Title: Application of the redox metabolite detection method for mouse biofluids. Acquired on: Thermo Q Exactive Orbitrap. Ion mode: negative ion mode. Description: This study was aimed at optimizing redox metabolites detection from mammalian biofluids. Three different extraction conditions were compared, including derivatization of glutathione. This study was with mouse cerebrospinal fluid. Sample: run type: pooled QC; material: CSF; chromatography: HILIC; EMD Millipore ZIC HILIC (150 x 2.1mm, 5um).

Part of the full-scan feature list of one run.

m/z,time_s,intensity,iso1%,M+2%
257.981,1084,9.5e4,-,-
332.063,1084,8.1e4,-,-
330.047,1084,3.7e4,-,-
173.958,1084,2.4e4,-,-
270.893,1084,1.8e4,-,-
199.134,1085,2.5e4,-,-
223.076,1085,1.9e4,-,-
169.087,1087,3.8e4,-,-
408.900,1087,2.0e4,-,-
320.896,1088,2.3e4,-,-
96.977,1090,6.8e4,-,-
332.897,1090,4.1e4,-,-
166.051,1090,2.4e4,-,-
208.954,1090,2.1e4,-,-
151.051,1090,1.8e4,-,-
306.985,1091,1.1e5,-,-
364.991,1091,7.5e4,-,-
257.981,1091,5.2e4,-,-
332.063,1091,4.9e4,-,-
330.047,1091,3.9e4,-,-
207.139,1091,2.0e4,-,-
110.025,1093,2.5e5,-,-
147.030,1093,1.5e5,-,-
180.067,1093,2.0e4,-,-
117.019,1094,2.0e5,-,-
123.056,1094,2.8e4,-,-
138.942,1094,2.3e4,-,-
255.919,1097,2.7e4,-,-
232.925,1097,2.2e4,-,-
332.063,1099,5.9e4,-,-
134.047,1099,2.7e4,-,-
330.047,1099,2.4e4,-,-
134.973,1099,2.3e4,-,-
125.097,1100,2.0e4,-,-
294.179,1100,2.0e4,-,-
306.985,1102,1.0e5,-,-
364.991,1102,7.0e4,-,-
163.113,1102,2.4e4,-,-
109.029,1102,2.1e4,-,-
255.901,1102,1.8e4,-,-
220.147,1103,3.8e4,-,-
173.118,1103,2.1e4,-,-
148.962,1103,1.9e4,-,-
212.075,1103,1.8e4,-,-
328.888,1105,2.1e4,-,-
167.038,1105,2.1e4,-,-
348.862,1105,1.9e4,-,-
90.971,1106,2.1e5,-,-
306.897,1106,2.5e4,-,-
149.061,1106,2.4e4,-,-
223.134,1106,2.4e4,-,-
212.002,1106,2.1e4,-,-
332.063,1108,2.6e4,-,-
396.961,1108,4.3e4,-,-
134.047,1108,2.7e4,-,-
257.982,1108,2.3e4,-,-
130.095,1108,2.1e4,-,-
123.009,1108,1.9e4,-,-
323.874,1108,1.8e4,-,-
172.106,1108,1.8e4,-,-
110.025,1109,2.4e5,-,-
213.143,1109,2.2e4,-,-
113.036,1109,2.1e4,-,-
108.046,1109,2.0e4,-,-
100.986,1111,2.4e5,-,-
172.970,1111,1.8e5,-,-
154.960,1111,1.4e5,-,-
336.868,1111,4.8e4,-,-
165.997,1111,2.5e4,-,-
134.973,1111,2.4e4,-,-
96.988,1111,1.9e4,-,-
154.972,1113,3.2e4,-,-
306.986,1114,3.3e4,-,-
364.991,1114,3.1e4,-,-
330.047,1114,2.7e4,-,-
97.030,1114,2.0e4,-,-
111.028,1114,1.8e4,-,-
96.977,1116,4.1e4,-,-
256.916,1116,1.8e4,-,-
176.942,1119,4.3e4,-,-
122.033,1119,3.5e4,-,-
126.092,1119,1.9e4,-,-
96.977,1120,5.8e4,-,-
332.063,1120,4.7e4,-,-
306.985,1120,3.8e4,-,-
152.989,1120,2.8e4,-,-
257.982,1120,2.1e4,-,-
169.087,1122,4.4e4,-,-
123.009,1122,1.9e4,-,-
251.947,1123,3.6e4,-,-
344.853,1123,2.4e4,-,-
212.002,1123,2.1e4,-,-
213.150,1123,1.9e4,-,-
100.986,1125,2.4e5,-,-
254.919,1125,1.8e5,-,-
194.952,1125,1.2e5,-,-
354.879,1125,7.2e4,-,-
376.861,1125,6.5e4,-,-
276.901,1125,4.0e4,-,-
118.009,1125,3.0e4,-,-
112.999,1125,2.4e4,-,-
134.047,1125,2.3e4,-,-
167.038,1125,2.3e4,-,-
130.051,1125,2.3e4,-,-
163.077,1125,2.1e4,-,-
108.022,1125,2.1e4,-,-
460.843,1125,1.9e4,-,-
342.873,1125,1.8e4,-,-
145.087,1126,2.2e4,-,-
208.954,1126,2.1e4,-,-
122.968,1128,1.7e5,-,-
96.977,1128,6.0e4,-,-
265.148,1128,3.5e4,-,-
332.062,1128,3.2e4,-,-
141.056,1128,2.4e4,-,-
159.103,1128,2.3e4,-,-
166.066,1128,1.8e4,-,-
126.020,1129,2.6e4,-,-
179.056,1129,2.3e4,-,-
187.061,1131,2.6e4,-,-
294.912,1132,7.4e4,-,-
166.023,1132,2.2e4,-,-
212.002,1132,2.0e4,-,-
197.097,1132,1.8e4,-,-
163.113,1134,2.2e4,-,-
277.145,1134,1.9e4,-,-
306.985,1135,7.9e4,-,-
316.894,1135,6.4e4,-,-
332.063,1135,5.8e4,-,-
310.878,1135,4.7e4,-,-
330.047,1135,2.5e4,-,-
296.884,1135,1.8e4,-,-
115.040,1137,1.3e5,-,-
364.991,1137,7.1e4,-,-
169.087,1137,3.9e4,-,-
257.982,1137,3.5e4,-,-
117.056,1137,3.3e4,-,-
173.046,1137,1.9e4,-,-
323.874,1138,2.2e4,-,-
123.045,1138,2.0e4,-,-
139.077,1138,1.9e4,-,-
319.884,1140,2.4e4,-,-
232.925,1140,2.3e4,-,-
416.854,1140,2.1e4,-,-
134.047,1141,2.6e4,-,-
286.922,1141,2.3e4,-,-
326.188,1141,1.9e4,-,-
234.945,1142,5.9e4,-,-
288.887,1143,2.7e4,-,-
396.852,1143,1.8e4,-,-
167.038,1144,2.2e4,-,-
482.825,1146,3.3e4,-,-
241.145,1146,3.2e4,-,-
522.806,1146,2.5e4,-,-
335.882,1146,1.9e4,-,-
328.879,1147,9.7e4,-,-
244.906,1147,5.1e4,-,-
332.063,1147,5.1e4,-,-
306.986,1147,4.2e4,-,-
364.991,1147,3.9e4,-,-
257.982,1147,3.3e4,-,-
157.051,1147,2.5e4,-,-
322.893,1147,2.4e4,-,-
330.047,1147,2.2e4,-,-
422.858,1147,2.2e4,-,-
352.870,1147,2.0e4,-,-
212.002,1147,1.9e4,-,-
302.896,1147,1.9e4,-,-
361.865,1148,1.8e4,-,-
169.087,1149,4.5e4,-,-
300.917,1149,4.3e4,-,-
606.780,1149,2.7e4,-,-
588.789,1149,2.3e4,-,-
441.846,1149,2.1e4,-,-
448.838,1150,1.9e4,-,-
394.851,1150,7.5e4,-,-
434.843,1150,7.0e4,18,-
500.815,1150,6.2e4,-,-
355.879,1150,5.4e4,-,-
416.842,1150,4.8e4,-,-
350.870,1150,4.7e4,-,-
382.866,1150,4.6e4,-,-
352.894,1150,4.1e4,-,-
418.867,1150,3.5e4,-,-
456.835,1150,3.0e4,-,-
388.865,1150,2.9e4,-,-
524.830,1150,2.5e4,-,-
113.036,1150,2.3e4,-,-
458.859,1150,2.3e4,-,-
258.909,1150,1.8e4,-,-
240.950,1152,3.7e4,-,-
406.881,1152,2.7e4,-,-
312.902,1152,2.7e4,-,-
338.885,1152,2.6e4,-,-
488.828,1152,2.6e4,-,-
444.849,1152,2.3e4,-,-
562.800,1152,2.3e4,-,-
134.047,1152,2.2e4,-,-
378.876,1152,2.2e4,-,-
249.171,1152,2.1e4,-,-
